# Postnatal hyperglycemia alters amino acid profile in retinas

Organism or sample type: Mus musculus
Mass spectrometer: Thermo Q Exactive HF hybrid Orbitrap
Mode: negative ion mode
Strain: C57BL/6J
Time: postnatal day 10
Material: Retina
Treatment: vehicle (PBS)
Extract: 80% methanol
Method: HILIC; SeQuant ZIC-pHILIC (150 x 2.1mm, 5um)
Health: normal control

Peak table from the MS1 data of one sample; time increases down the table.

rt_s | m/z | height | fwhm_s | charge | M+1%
135 | 174.0662 | 7.4e4 | 15 | - | -
135 | 183.0666 | 7.3e4 | 23 | - | -
135 | 229.0836 | 7.1e4 | 21 | - | -
135 | 196.0619 | 7.0e4 | 27 | - | -
135 | 135.0300 | 7.0e4 | 46 | - | -
135 | 211.0730 | 7.0e4 | 19 | - | -
135 | 237.0888 | 6.6e4 | 21 | - | -
135 | 239.1044 | 6.6e4 | 29 | - | -
135 | 119.0239 | 6.0e4 | 15 | - | -
135 | 176.0567 | 6.0e4 | 19 | - | -
135 | 156.0555 | 5.8e4 | 29 | - | -
135 | 227.1044 | 5.8e4 | 20 | - | -
135 | 187.0727 | 5.6e4 | 97 | - | -
135 | 201.0885 | 5.6e4 | 41 | - | -
135 | 143.0352 | 4.9e4 | 20 | - | -
135 | 193.0721 | 4.5e4 | 40 | - | -
135 | 167.0564 | 4.4e4 | 134 | - | -
135 | 123.0663 | 4.3e4 | 97 | - | -
135 | 107.0555 | 4.2e4 | 18 | - | -
135 | 191.0565 | 4.1e4 | 16 | - | -
135 | 142.0399 | 4.1e4 | 19 | - | -
135 | 224.0935 | 4.0e4 | 21 | - | -
135 | 169.0509 | 3.9e4 | 19 | - | -
135 | 240.0997 | 3.8e4 | 18 | - | -
135 | 149.0821 | 3.6e4 | 21 | - | -
135 | 187.0808 | 3.6e4 | 43 | - | -
135 | 182.0463 | 3.6e4 | 18 | - | -
135 | 231.0993 | 3.6e4 | 28 | - | -
135 | 178.0723 | 3.4e4 | 90 | - | -
135 | 141.0658 | 3.3e4 | 53 | - | -
135 | 207.0879 | 3.3e4 | 31 | - | -
135 | 107.0155 | 3.2e4 | 12 | - | -
135 | 192.0880 | 3.2e4 | 99 | - | -
135 | 137.0538 | 2.9e4 | 29 | - | -
135 | 269.1153 | 2.9e4 | 23 | - | -
135 | 152.0817 | 2.9e4 | 19 | - | -
135 | 181.0721 | 2.8e4 | 21 | - | -
135 | 220.0832 | 2.8e4 | 25 | - | -
135 | 158.0348 | 2.8e4 | 28 | - | -
135 | 240.0885 | 2.7e4 | 17 | - | -
135 | 282.1105 | 2.6e4 | 15 | - | -
135 | 234.0990 | 2.4e4 | 31 | - | -
135 | 84.0443 | 2.4e4 | 149 | - | -
135 | 215.1043 | 2.4e4 | 19 | - | -
135 | 268.0948 | 2.3e4 | 16 | - | -
135 | 199.0809 | 2.3e4 | 21 | - | -
135 | 222.0777 | 2.3e4 | 15 | - | -
135 | 115.0290 | 2.2e4 | 21 | - | -
135 | 226.1092 | 2.2e4 | 19 | - | -
135 | 217.0722 | 2.2e4 | 12 | - | -
135 | 185.0459 | 2.2e4 | 47 | - | -
135 | 188.0819 | 2.1e4 | 26 | - | -
135 | 178.0805 | 2.1e4 | 35 | - | -
135 | 244.0834 | 2.0e4 | 15 | - | -
135 | 126.0660 | 2.0e4 | 31 | - | -
135 | 253.1202 | 2.0e4 | 49 | - | -
135 | 144.0429 | 2.0e4 | 17 | - | -
135 | 147.0552 | 2.0e4 | 40 | - | -
135 | 228.0995 | 1.9e4 | 28 | - | -
135 | 212.0569 | 1.9e4 | 19 | - | -
135 | 213.0774 | 1.9e4 | 35 | - | -
135 | 227.0680 | 1.9e4 | 32 | - | -
135 | 199.0980 | 1.8e4 | 27 | - | -
135 | 249.0888 | 1.8e4 | 13 | - | -
135 | 203.0758 | 1.7e4 | 26 | - | -
135 | 241.1201 | 1.7e4 | 34 | - | -
135 | 160.0869 | 1.7e4 | 33 | - | -
135 | 153.0770 | 1.7e4 | 100 | - | -
135 | 226.0920 | 1.7e4 | 23 | - | -
135 | 202.1088 | 1.6e4 | 31 | - | -
135 | 276.0997 | 1.6e4 | 11 | - | -
135 | 83.0375 | 1.5e4 | 27 | - | -
135 | 279.1108 | 1.5e4 | 26 | - | -
136 | 203.0930 | 7.5e4 | 21 | - | -
136 | 119.0602 | 7.0e4 | 35 | - | -
136 | 170.0462 | 3.6e4 | 18 | - | -
136 | 179.0566 | 3.5e4 | 29 | - | -
136 | 264.1000 | 2.6e4 | 38 | - | -
136 | 238.0840 | 2.4e4 | 35 | - | -
136 | 278.1156 | 2.2e4 | 33 | - | -
136 | 296.1261 | 1.8e4 | 16 | - | -
136 | 214.0919 | 1.7e4 | 33 | - | -
136 | 284.1262 | 1.7e4 | 21 | - | -
138 | 108.0320 | 4.5e4 | 144 | - | -
138 | 154.0610 | 3.8e4 | 31 | - | -
138 | 123.0300 | 2.9e4 | 32 | - | -
138 | 95.0603 | 2.4e4 | 127 | - | -
138 | 120.0429 | 1.9e4 | 19 | - | -
138 | 96.0317 | 1.9e4 | 113 | - | -
138 | 280.1312 | 1.8e4 | 12 | - | -
138 | 222.8374 | 1.8e4 | 20 | - | -
139 | 121.0283 | 4.1e4 | 28 | - | -
139 | 150.0297 | 4.1e4 | 133 | - | -
139 | 170.9958 | 3.3e4 | 39 | - | -
139 | 122.0711 | 3.3e4 | 38 | - | -
142 | 106.0593 | 1.1e5 | 32 | - | -
142 | 184.0619 | 1.0e5 | 38 | - | -
142 | 173.0459 | 7.9e4 | 35 | - | -
142 | 104.0242 | 5.2e4 | 23 | - | -
142 | 176.0819 | 5.0e4 | 43 | - | -
